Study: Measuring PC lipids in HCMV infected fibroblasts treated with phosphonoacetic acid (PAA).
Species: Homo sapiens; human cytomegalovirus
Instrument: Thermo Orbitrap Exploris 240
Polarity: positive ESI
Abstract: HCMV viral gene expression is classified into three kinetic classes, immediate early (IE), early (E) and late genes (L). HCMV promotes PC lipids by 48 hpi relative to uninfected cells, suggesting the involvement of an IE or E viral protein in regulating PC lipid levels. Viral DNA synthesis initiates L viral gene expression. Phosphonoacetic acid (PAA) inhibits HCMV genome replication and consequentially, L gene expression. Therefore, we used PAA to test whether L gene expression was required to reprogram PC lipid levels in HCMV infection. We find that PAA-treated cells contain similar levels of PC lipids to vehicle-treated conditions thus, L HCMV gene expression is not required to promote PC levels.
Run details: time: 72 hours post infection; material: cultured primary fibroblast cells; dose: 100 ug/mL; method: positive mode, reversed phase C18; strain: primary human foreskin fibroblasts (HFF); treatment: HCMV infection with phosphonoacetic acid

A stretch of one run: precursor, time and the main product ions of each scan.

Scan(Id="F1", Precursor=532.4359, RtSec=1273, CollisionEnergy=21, mz=[142.1227, 150.1688, 155.9250, 160.1796, 165.8041, 167.9172, 202.7833, 518.8141, 525.0152], ab=[100, 24, 27, 20, 22, 22, 27, 25, 21])

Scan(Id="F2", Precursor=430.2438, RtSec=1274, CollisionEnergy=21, mz=[60.0809, 64.9774, 76.9900, 92.0610, 98.9843, 140.9248, 158.9641, 275.0313, 389.0297, 430.2435], ab=[25, 15, 10, 8, 10, 8, 100, 8, 8, 69])

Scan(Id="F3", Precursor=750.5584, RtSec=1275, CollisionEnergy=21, mz=[88.1120, 750.5583], ab=[100, 57])

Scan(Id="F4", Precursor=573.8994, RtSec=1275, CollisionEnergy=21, mz=[89.0563, 283.0968, 335.3511], ab=[100, 75, 63])

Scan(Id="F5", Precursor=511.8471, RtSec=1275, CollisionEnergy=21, mz=[133.0859, 172.8965, 231.2453, 315.3842, 329.2411], ab=[91, 100, 91, 96, 94])

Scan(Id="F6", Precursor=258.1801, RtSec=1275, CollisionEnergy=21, mz=[196.0042, 230.7690, 258.1786], ab=[10, 3, 100])

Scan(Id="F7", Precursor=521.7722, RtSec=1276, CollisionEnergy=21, mz=[66.0419, 85.0125, 136.0797, 187.1549, 251.1488, 314.0196, 330.8447, 407.8956, 495.6637, 521.7710], ab=[20, 18, 21, 20, 19, 21, 100, 26, 19, 50])

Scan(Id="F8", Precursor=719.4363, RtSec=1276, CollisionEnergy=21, mz=[150.9061, 168.1839, 306.7490, 351.3023], ab=[97, 81, 100, 88])

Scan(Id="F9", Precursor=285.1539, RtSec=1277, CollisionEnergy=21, mz=[116.9662, 140.9264, 159.0131, 201.0600, 203.0851, 241.0914, 243.1071, 285.1540], ab=[27, 7, 51, 56, 33, 24, 75, 100])

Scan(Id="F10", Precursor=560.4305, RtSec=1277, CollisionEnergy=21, mz=[65.8810, 158.9641, 170.1541, 205.9995, 374.9479], ab=[82, 86, 100, 69, 93])

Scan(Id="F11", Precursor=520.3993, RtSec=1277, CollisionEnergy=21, mz=[82.0435, 136.1548, 137.8882, 212.9064, 281.7544, 328.8483, 390.8470], ab=[77, 69, 78, 83, 84, 100, 76])

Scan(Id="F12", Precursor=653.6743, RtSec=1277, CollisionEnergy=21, mz=[70.8969, 88.1121, 89.1155, 158.9633, 239.0297, 241.0553, 279.8349, 435.4523, 458.6647, 631.1823, 653.6725], ab=[14, 100, 15, 14, 14, 13, 15, 14, 14, 17, 41])

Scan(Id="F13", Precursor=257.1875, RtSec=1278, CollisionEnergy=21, mz=[118.9510, 125.1079, 136.0450, 195.0126, 215.0745, 257.1876], ab=[1, 1, 1, 2, 1, 100])

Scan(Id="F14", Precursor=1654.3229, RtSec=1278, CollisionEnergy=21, mz=[158.7180, 170.6137, 199.0956, 224.9947, 1098.0365], ab=[86, 83, 71, 72, 100])

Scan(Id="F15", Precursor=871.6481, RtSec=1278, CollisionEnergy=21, mz=[209.2012, 249.1443, 274.7357, 338.0529, 392.1511, 435.3513, 621.5838, 641.7565, 861.1250], ab=[100, 13, 13, 15, 14, 14, 13, 14, 13])

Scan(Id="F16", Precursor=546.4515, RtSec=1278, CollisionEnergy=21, mz=[63.8958, 156.1383, 220.7745, 247.0884, 291.2309, 307.1830, 320.9069], ab=[31, 100, 41, 39, 42, 39, 42])

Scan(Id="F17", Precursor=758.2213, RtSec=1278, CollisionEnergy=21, mz=[93.9301, 126.9221, 149.0449, 158.9642, 161.1313, 172.0547, 221.0850, 232.8403, 239.0956, 281.0511, 299.0620, 341.0177, 355.0693, 359.0280, 415.0364, 429.0877, 453.5293, 503.1080, 649.0396, 710.9135, 730.1562, 758.2215], ab=[3, 3, 10, 4, 3, 3, 9, 3, 5, 15, 23, 9, 16, 12, 9, 18, 3, 13, 4, 3, 3, 100])

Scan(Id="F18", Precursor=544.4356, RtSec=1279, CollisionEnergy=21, mz=[102.1280, 118.9189, 166.0238, 167.9942, 184.0883, 222.0386, 227.0845, 257.1148, 287.7301, 359.8968], ab=[86, 77, 87, 83, 84, 86, 100, 74, 86, 76])

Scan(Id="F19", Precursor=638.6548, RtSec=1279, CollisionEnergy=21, mz=[67.9891, 75.8859, 102.1276, 139.9120, 147.8455, 153.0370, 405.6813, 480.8324, 566.5672, 578.1920, 616.5685], ab=[10, 10, 100, 11, 10, 12, 14, 11, 17, 11, 11])

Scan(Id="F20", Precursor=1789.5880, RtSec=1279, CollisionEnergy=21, mz=[202.0897, 218.9631, 421.1486, 592.0851, 966.2976, 1515.1902, 1727.1003], ab=[100, 67, 82, 67, 75, 79, 84])

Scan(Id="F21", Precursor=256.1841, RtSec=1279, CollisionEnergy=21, mz=[88.0756, 125.1072, 194.0092, 256.1841], ab=[1, 1, 4, 100])

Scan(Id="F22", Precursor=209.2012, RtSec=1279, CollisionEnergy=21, mz=[149.0232, 167.0339, 209.2010], ab=[4, 1, 100])

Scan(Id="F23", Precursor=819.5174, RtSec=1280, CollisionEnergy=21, mz=[85.8873, 127.9717, 150.8156, 156.1749, 159.8249, 317.3612, 365.0590, 373.1332, 420.3115, 505.9841, 732.4921], ab=[49, 44, 47, 100, 51, 47, 46, 55, 53, 45, 50])

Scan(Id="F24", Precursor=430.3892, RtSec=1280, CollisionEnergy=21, mz=[58.0693, 60.0808, 64.9773, 98.9842, 158.9640, 260.8223, 270.1062, 298.0192, 430.3879], ab=[7, 17, 13, 9, 100, 6, 7, 7, 15])

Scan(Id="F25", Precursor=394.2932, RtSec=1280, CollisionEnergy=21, mz=[75.0580, 78.0350, 131.0992, 150.0265, 151.0303, 209.1173, 347.6988, 389.2692, 394.2958], ab=[46, 46, 46, 92, 49, 76, 50, 60, 100])

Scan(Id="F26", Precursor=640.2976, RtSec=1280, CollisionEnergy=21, mz=[68.9661, 102.1277, 103.1311, 283.2632, 312.8952], ab=[12, 100, 17, 16, 13])

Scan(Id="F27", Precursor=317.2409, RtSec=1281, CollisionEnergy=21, mz=[102.1277, 216.2254, 286.1606], ab=[100, 7, 7])

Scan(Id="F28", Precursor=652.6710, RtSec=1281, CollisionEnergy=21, mz=[76.0613, 79.0014, 88.1120, 112.8774, 132.0706, 143.0134, 201.1503, 287.7212, 306.0092, 560.2016, 565.5646, 652.6723], ab=[6, 6, 100, 5, 7, 6, 7, 6, 6, 6, 7, 38])

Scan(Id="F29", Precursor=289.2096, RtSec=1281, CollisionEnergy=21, mz=[88.1121, 174.0998, 186.8771, 203.0850], ab=[100, 11, 14, 64])

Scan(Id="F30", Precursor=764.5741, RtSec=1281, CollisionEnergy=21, mz=[102.1276, 764.5739], ab=[100, 36])

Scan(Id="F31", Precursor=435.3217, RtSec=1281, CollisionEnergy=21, mz=[53.0270, 106.9885, 216.0880, 435.3263], ab=[26, 26, 28, 100])

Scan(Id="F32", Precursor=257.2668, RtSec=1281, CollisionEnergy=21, mz=[82.0349, 195.0121, 255.1069, 257.2668], ab=[1, 4, 1, 100])

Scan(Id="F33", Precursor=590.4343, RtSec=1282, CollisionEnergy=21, mz=[97.9908, 102.1276, 295.1959, 330.8440, 590.4307], ab=[13, 100, 15, 19, 36])

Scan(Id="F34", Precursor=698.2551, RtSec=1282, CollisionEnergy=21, mz=[74.0965, 102.1278, 109.0160, 196.8562, 200.1620, 221.0852, 239.0954, 274.8372, 314.1238, 369.1223, 414.2685, 480.5531, 698.2505], ab=[25, 31, 19, 19, 20, 57, 45, 22, 23, 25, 19, 20, 100])

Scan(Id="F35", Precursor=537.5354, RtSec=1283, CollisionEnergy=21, mz=[135.9345, 238.0874, 281.2948, 282.2791, 299.3058, 455.6835, 537.5345], ab=[3, 2, 28, 51, 42, 3, 100])

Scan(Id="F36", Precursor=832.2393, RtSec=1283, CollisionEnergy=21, mz=[124.9367, 140.1733, 149.0451, 170.1544, 170.1910, 221.0848, 239.0954, 281.0511, 285.0102, 290.8310, 299.0612, 355.0706, 415.0375, 429.0866, 832.2384], ab=[8, 6, 6, 8, 6, 15, 9, 11, 6, 8, 15, 61, 12, 6, 100])

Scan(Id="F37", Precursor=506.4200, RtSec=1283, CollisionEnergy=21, mz=[76.0124, 87.9521, 116.1068, 171.0433, 391.9950, 439.6904], ab=[68, 82, 100, 77, 96, 77])

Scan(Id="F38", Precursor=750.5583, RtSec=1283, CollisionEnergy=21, mz=[88.1120, 750.5582], ab=[100, 56])

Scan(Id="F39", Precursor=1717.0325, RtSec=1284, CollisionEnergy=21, mz=[203.4070, 317.1162, 500.6275, 569.3000, 801.9285, 1534.6359], ab=[81, 96, 91, 93, 95, 100])

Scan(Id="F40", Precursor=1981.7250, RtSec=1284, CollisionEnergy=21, mz=[461.7708, 619.1595, 893.5076, 1188.4673], ab=[90, 96, 92, 100])

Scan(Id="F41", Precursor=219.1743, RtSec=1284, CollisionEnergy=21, mz=[52.9883, 67.0271, 138.1511, 219.1743], ab=[2, 2, 2, 100])

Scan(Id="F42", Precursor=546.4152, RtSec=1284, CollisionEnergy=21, mz=[133.0500, 140.8883, 156.1382, 426.8803], ab=[36, 39, 100, 43])

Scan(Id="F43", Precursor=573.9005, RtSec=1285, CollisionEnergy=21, mz=[162.0594, 237.9200, 273.3134, 317.0453, 379.6712, 466.2239, 519.3267], ab=[81, 82, 100, 94, 78, 83, 89])

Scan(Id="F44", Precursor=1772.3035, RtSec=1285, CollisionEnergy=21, mz=[170.3964, 279.4567, 295.6851, 329.9648, 483.8215, 895.5724, 939.5286, 1678.8269], ab=[78, 76, 79, 75, 94, 88, 79, 100])

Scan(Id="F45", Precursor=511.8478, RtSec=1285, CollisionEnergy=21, mz=[68.9300, 74.9169, 89.0597, 133.0854, 254.9958, 327.2013, 390.2096, 406.7927, 419.9240, 469.7996], ab=[68, 74, 100, 87, 75, 87, 91, 71, 89, 100])

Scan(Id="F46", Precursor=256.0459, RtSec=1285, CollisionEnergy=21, mz=[125.1074, 194.0092, 256.0461], ab=[10, 61, 100])

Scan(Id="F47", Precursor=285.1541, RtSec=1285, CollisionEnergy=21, mz=[71.8991, 116.9662, 126.0405, 159.0132, 201.0603, 241.0912, 243.1071, 285.1539], ab=[8, 52, 9, 68, 59, 26, 95, 100])

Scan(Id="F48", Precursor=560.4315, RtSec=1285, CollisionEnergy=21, mz=[156.0283, 170.1537, 249.0007, 254.0338, 308.1632, 314.8903, 349.2642, 378.3090, 414.1864, 441.4894, 548.0425], ab=[69, 100, 86, 79, 80, 85, 72, 75, 71, 65, 74])

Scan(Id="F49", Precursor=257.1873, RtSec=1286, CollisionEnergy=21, mz=[82.1156, 103.1140, 173.8687, 178.0427, 183.2174, 195.0127, 196.0056, 257.1876], ab=[1, 1, 1, 1, 1, 3, 1, 100])

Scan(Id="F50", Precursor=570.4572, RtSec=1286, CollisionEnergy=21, mz=[89.0598, 133.0857, 148.1953, 330.9205, 371.2276, 570.4542], ab=[36, 48, 22, 22, 44, 100])

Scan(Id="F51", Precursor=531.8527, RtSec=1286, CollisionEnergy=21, mz=[66.0795, 142.1227, 166.1934, 170.2109, 220.9452, 234.0246, 380.3998, 387.7090, 493.7662], ab=[22, 100, 23, 32, 27, 26, 30, 25, 26])

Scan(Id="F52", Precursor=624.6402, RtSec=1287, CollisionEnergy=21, mz=[88.1119, 94.0782, 338.0325, 407.1550, 453.3793, 488.5239, 513.2573, 535.9726, 569.3200], ab=[100, 20, 20, 24, 22, 29, 44, 22, 30])

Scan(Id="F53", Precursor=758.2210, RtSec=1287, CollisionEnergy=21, mz=[129.0533, 134.0221, 149.0449, 163.8015, 170.0084, 203.0849, 221.0841, 223.0605, 225.0444, 239.0953, 281.0512, 299.0619, 355.0697, 359.0284, 415.0354, 429.0880, 475.2097, 493.4834, 503.1062, 534.4587, 544.2308, 758.2216], ab=[3, 3, 8, 3, 3, 12, 6, 3, 4, 4, 13, 28, 12, 11, 13, 13, 3, 3, 7, 3, 3, 100])

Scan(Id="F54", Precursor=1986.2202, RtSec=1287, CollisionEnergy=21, mz=[229.6010, 246.5579, 264.3428, 278.1420, 358.1087, 467.2047, 879.4366, 1061.1110, 1114.9768, 1362.4480], ab=[74, 77, 89, 91, 84, 84, 93, 79, 91, 100])

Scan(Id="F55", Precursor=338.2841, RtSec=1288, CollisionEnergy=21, mz=[256.2636, 303.3048, 321.3153, 338.2863], ab=[66, 12, 14, 100])

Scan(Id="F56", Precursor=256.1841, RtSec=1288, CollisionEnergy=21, mz=[194.0093, 256.1841], ab=[4, 100])

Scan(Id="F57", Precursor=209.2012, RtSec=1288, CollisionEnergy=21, mz=[149.0232, 167.0340, 209.2010], ab=[4, 1, 100])

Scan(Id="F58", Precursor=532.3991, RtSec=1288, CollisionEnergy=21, mz=[70.0564, 85.1103, 142.1229, 251.2633, 253.7887, 259.1468, 354.9114, 402.9485, 421.0582], ab=[21, 23, 100, 19, 21, 20, 21, 20, 22])

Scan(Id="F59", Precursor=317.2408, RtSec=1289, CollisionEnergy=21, mz=[102.1277, 127.0044, 136.8981, 212.9282, 232.7316], ab=[100, 7, 8, 7, 7])

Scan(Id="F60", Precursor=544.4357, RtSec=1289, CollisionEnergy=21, mz=[78.1048, 88.1121, 195.9719, 217.0117, 227.0838, 257.8603, 284.0764, 353.1264], ab=[70, 100, 67, 72, 87, 91, 73, 78])
